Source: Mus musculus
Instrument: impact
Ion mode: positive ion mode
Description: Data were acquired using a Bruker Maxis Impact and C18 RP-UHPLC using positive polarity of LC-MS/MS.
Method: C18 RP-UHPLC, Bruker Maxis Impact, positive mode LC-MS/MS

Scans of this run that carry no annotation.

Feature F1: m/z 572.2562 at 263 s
159.0903 [4]
337.2509 [4]
462.2694 [4]
480.2816 [4]
516.1897 [13]
517.1833 [6]
534.1965 [15]
535.2005 [5]
536.2311 [5]
552.2071 [8]
554.2439 [24]
555.2460 [7]
556.2417 [2]
570.2186 [8]
572.2561 [100]

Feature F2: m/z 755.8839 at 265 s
72.0821 [9]
147.1115 [7]
171.1509 [8]
199.1431 [12]
201.1232 [79]
202.1239 [10]
229.1183 [100]
230.1195 [14]
278.1530 [13]
328.1868 [63]
329.1896 [11]
379.1618 [9]
427.2535 [12]
464.2371 [16]
554.2458 [8]
556.2975 [11]
592.2898 [7]
679.3229 [19]

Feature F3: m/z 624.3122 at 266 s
477.9893 [4]
540.0058 [11]
558.0166 [4]
622.0285 [100]

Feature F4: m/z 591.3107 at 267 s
86.0987 [64]
110.0706 [57]
120.0823 [82]
136.0764 [100]
173.1264 [37]
243.1656 [46]
256.1438 [51]
267.1513 [64]
355.2617 [86]
413.1849 [39]
462.2385 [37]
559.2883 [56]
589.3199 [37]

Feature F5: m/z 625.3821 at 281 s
475.9931 [3]
477.9875 [5]
540.0043 [13]
558.0162 [5]
622.0289 [100]
623.0323 [26]

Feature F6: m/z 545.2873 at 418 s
120.9664 [11]
173.0227 [6]
195.0011 [12]
207.9995 [26]
210.9707 [7]
228.9778 [6]
308.9451 [7]
341.3052 [88]
342.3043 [19]
381.2976 [6]
443.2538 [18]
461.2654 [100]
462.2660 [11]
477.2286 [51]
478.2346 [11]
495.2417 [26]
496.2463 [8]
534.2521 [11]

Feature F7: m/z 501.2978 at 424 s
120.9678 [6]
136.9288 [4]
145.9986 [4]
195.0005 [13]
210.9666 [5]
228.9781 [6]
308.9408 [9]
341.3052 [47]
342.3062 [9]
364.9579 [5]
381.3014 [4]
443.2579 [8]
461.2646 [100]
462.2638 [15]
477.2304 [18]
478.2311 [7]
495.2433 [12]
496.2447 [6]

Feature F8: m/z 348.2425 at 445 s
112.0286 [9]
123.1177 [3]
131.0017 [26]
135.1164 [3]
149.0109 [26]
149.1309 [3]
167.0229 [12]
193.1164 [4]
223.0490 [19]
230.1366 [6]
293.1787 [27]
294.1813 [5]
311.1893 [100]
312.1915 [18]
313.1927 [5]
329.2003 [64]
330.2019 [15]

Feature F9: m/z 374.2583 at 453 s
81.0721 [9]
95.0867 [6]
109.0999 [7]
112.0287 [18]
121.0331 [7]
131.0015 [38]
149.0112 [44]
150.0144 [7]
167.0235 [16]
197.1188 [6]
206.1241 [15]
223.0519 [12]
263.2360 [13]
319.1952 [34]
337.2052 [100]
338.2117 [12]
355.2132 [18]
356.2249 [6]

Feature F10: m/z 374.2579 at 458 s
81.0713 [3]
95.0859 [9]
107.0857 [3]
109.1011 [5]
123.1167 [4]
131.0013 [22]
149.0113 [29]
167.0212 [12]
197.1203 [7]
206.1234 [7]
263.2381 [5]
319.1938 [17]
320.1988 [4]
337.2054 [100]
338.2096 [19]
355.2160 [17]
356.2193 [4]
374.2568 [3]

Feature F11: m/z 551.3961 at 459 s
95.0867 [4]
123.1162 [4]
131.0013 [16]
149.0123 [21]
167.0219 [9]
197.1193 [34]
206.1247 [28]
243.1423 [15]
263.2362 [8]
319.1930 [14]
337.2045 [73]
337.2726 [7]
338.2075 [16]
355.2156 [13]
374.2569 [100]
374.7603 [54]
375.2604 [17]
393.2310 [5]

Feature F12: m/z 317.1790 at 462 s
146.9975 [21]
171.0320 [11]
245.1065 [15]
279.1239 [11]
317.1810 [100]

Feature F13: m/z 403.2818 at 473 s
120.0799 [11]
293.1790 [5]
311.1905 [15]
329.2017 [13]
403.2817 [100]

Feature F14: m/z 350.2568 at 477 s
131.0033 [16]
131.0843 [5]
149.0119 [25]
167.0218 [10]
215.0633 [5]
223.0441 [7]
295.1945 [23]
313.2038 [43]
314.2076 [13]
331.2147 [100]
332.2184 [33]

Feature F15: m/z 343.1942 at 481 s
171.0350 [6]
201.0452 [8]
223.0646 [4]
229.0739 [4]
343.1944 [100]

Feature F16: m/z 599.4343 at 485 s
319.1947 [19]
320.1968 [4]
337.2049 [100]
338.2077 [22]
355.2160 [13]
356.2170 [3]

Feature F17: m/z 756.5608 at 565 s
756.5605 [100]

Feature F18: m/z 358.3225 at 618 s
115.9637 [8]
161.0947 [6]
203.1441 [17]
217.1567 [5]
219.1752 [100]
220.1794 [17]
273.2205 [20]
343.3000 [10]

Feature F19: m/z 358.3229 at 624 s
161.0954 [7]
163.1113 [5]
203.1433 [19]
205.1566 [6]
217.1593 [4]
219.1740 [100]
220.1769 [15]
273.2201 [20]
343.2998 [16]

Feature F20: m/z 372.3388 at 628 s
217.1576 [29]
218.1629 [4]
233.1903 [100]
234.1919 [12]

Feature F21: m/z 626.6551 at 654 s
190.9025 [30]
208.9100 [6]
393.9746 [6]
476.9903 [6]
477.9998 [7]
478.9968 [7]
479.9884 [6]
541.0131 [19]
542.0100 [9]
560.0294 [5]
622.0255 [6]
623.0298 [100]
624.0348 [97]
625.0369 [11]

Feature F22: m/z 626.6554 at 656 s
190.9020 [22]
416.9699 [6]
478.9896 [5]
541.0101 [9]
542.0122 [8]
559.0140 [5]
623.0330 [100]
624.0331 [78]
625.0305 [8]

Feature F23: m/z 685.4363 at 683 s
685.4368 [100]

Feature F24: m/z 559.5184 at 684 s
158.9623 [10]
559.5192 [100]
